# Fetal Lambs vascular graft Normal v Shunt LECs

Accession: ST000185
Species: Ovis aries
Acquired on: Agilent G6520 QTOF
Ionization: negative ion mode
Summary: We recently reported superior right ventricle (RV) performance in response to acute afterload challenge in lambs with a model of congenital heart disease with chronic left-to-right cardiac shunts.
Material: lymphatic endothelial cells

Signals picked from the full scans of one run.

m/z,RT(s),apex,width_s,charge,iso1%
352.895,15,6.3e2,5,-,-
116.088,16,1.0e3,13,-,-
292.928,16,9.7e2,13,-,-
311.203,16,6.6e2,8,-,-
155.967,16,6.1e2,10,-,-
115.091,17,1.4e3,14,-,-
121.047,18,1.4e3,7,-,-
336.938,18,8.2e2,12,-,-
185.176,18,7.8e2,13,-,-
138.963,18,6.2e2,9,-,-
134.991,18,5.3e2,12,-,-
129.110,19,1.7e3,7,-,-
227.230,19,1.4e3,12,-,-
116.978,19,1.2e3,6,-,-
231.014,19,6.0e2,13,-,-
325.223,19,4.8e2,7,-,-
115.093,20,1.8e3,7,-,-
138.039,20,9.6e2,12,-,-
208.099,20,9.3e2,6,-,-
136.953,21,1.5e3,13,-,-
138.037,21,1.2e3,9,-,-
285.133,21,1.1e3,12,-,-
122.984,21,1.1e3,8,-,-
174.979,21,8.2e2,13,-,-
193.078,22,8.1e2,11,-,-
177.065,22,7.9e2,9,-,-
188.963,22,5.9e2,13,-,-
281.018,23,7.0e2,11,-,-
352.898,23,5.8e2,8,-,-
232.954,25,2.1e3,13,-,-
122.983,25,1.2e3,5,-,-
141.033,26,1.0e3,12,-,-
152.058,26,8.4e2,13,-,-
138.958,26,6.9e2,10,-,-
210.950,26,4.7e2,7,-,-
354.898,26,4.6e2,7,-,-
131.009,28,7.9e2,24,-,-
129.074,30,6.4e2,15,-,-
116.979,35,1.5e3,38,-,-
136.955,35,1.2e3,13,-,-
